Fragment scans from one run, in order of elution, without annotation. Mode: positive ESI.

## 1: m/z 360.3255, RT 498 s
98.0621=3
105.0325=9
163.0760=35
164.0751=2
178.1261=3
188.9718=8
206.9788=2
243.0071=3
245.2242=2
263.2630=3
315.1953=3
345.1732=3
360.3267=100

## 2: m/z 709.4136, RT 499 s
97.0651=4
115.0769=6
145.1282=3
157.1204=4
175.1358=7
299.0334=4
299.2529=4
309.2430=4
337.1023=30
338.1043=5
355.2529=4
365.1334=68
365.1731=4
366.1125=4
366.1416=18
367.1476=5
633.1562=4
653.3448=4
707.1911=4
707.3947=24
707.4858=8
709.4116=100

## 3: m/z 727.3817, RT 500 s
99.0822=5
115.0724=9
117.0913=21
157.1214=9
175.1344=11
215.1460=5
224.1693=5
233.1694=5
337.1049=100
338.1068=13
371.2421=5
413.2657=6
414.2862=6
505.3336=6
563.3888=5
668.3326=5
723.3862=9
724.3977=15
724.4907=10
725.3881=6
725.5036=9
725.8489=7

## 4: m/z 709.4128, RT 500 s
81.0325=6
99.0827=4
115.0749=6
117.0902=6
175.1306=8
184.0774=5
204.1539=8
233.0670=4
233.1823=9
291.2209=5
337.1033=10
365.1375=66
366.1374=12
367.1430=7
651.3269=4
653.3449=9
689.4999=5
690.4958=8
705.9739=7
707.4100=31
707.4759=11
709.4110=100

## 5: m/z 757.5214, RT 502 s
117.0920=7
175.1284=2
186.1214=3
215.1492=2
233.1771=2
244.1668=3
271.1514=2
273.1843=3
337.1138=1
389.2593=2
447.3028=2
505.3414=1
563.3802=3
621.4210=3
679.4669=1
694.5929=1
737.4960=1
746.5292=2
747.0325=2
755.0411=17
755.5416=15
757.5208=100

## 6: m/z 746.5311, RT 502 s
81.0309=19
99.0802=25
117.0913=100
175.1345=29
186.1236=37
215.1450=33
233.1747=31
244.1690=12
273.1895=29
302.2109=19
331.2301=18
389.2496=16
447.2908=16
505.3370=14
563.3785=18
621.4175=17
622.4258=11
661.4513=12
679.4620=23
743.5240=13
744.2040=11
744.8472=78

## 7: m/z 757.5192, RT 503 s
117.0922=7
175.1337=6
186.1207=3
215.1488=4
233.1728=2
244.1646=2
273.1866=4
302.2065=2
331.2264=2
360.2541=2
365.1349=3
389.2627=2
445.2715=2
447.2921=3
505.3281=3
563.3802=3
621.4232=2
679.4645=1
737.4983=2
755.0421=19
755.5469=12
757.5210=100

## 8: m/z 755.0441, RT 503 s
81.0308=17
99.0800=15
115.0751=17
117.0909=52
175.1342=34
186.1229=14
215.1405=14
233.1778=37
244.1690=15
291.2200=16
302.2132=16
331.2159=17
389.2545=26
447.2931=16
505.3369=32
563.3733=22
621.4163=25
679.4699=28
737.4985=15
747.0461=30
747.5352=14
755.0462=100

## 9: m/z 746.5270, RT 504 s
81.0319=14
101.0957=17
115.0775=15
117.0907=85
157.1245=25
175.1319=50
186.1227=42
215.1446=51
233.1749=44
244.1618=38
273.1860=35
302.2087=28
313.1963=14
380.2524=14
389.2502=42
447.2968=38
505.3368=31
563.3772=39
564.3781=14
621.4221=24
679.4570=27
744.8424=100

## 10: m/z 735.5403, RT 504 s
87.0434=13
99.0797=29
108.0845=13
115.0761=24
117.0907=100
137.1081=29
157.1201=33
166.1266=24
175.1323=92
204.1544=20
233.1743=98
234.1794=12
262.1949=15
291.2163=22
305.8750=14
389.2502=14
409.2584=11
425.3137=14
438.2896=28
447.2964=11
505.3344=11
733.5436=17

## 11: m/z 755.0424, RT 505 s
81.0310=14
99.0799=13
115.0736=16
117.0896=38
157.1243=13
186.1260=11
233.1747=19
244.1678=25
273.1886=10
302.2099=20
360.2558=14
389.2551=23
447.2878=18
505.3396=32
563.3796=23
621.4180=19
679.4561=14
737.5047=20
738.4978=14
747.5340=11
752.5547=18
755.0424=100

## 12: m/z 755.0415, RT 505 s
81.0308=15
115.0741=24
117.0895=36
175.1343=32
215.1485=13
233.1734=15
244.1649=19
273.1892=23
291.2144=16
302.2080=45
314.1969=13
389.2548=27
447.2915=49
505.3337=34
563.3774=45
564.3882=25
621.4218=29
622.4273=14
679.4594=30
737.4983=40
738.5182=15
755.0437=100

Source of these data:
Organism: Homo sapiens
MS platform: maXis
Material: feces
Title: Danone fermentation study
Tags: fecal, fermentation, fermented foods
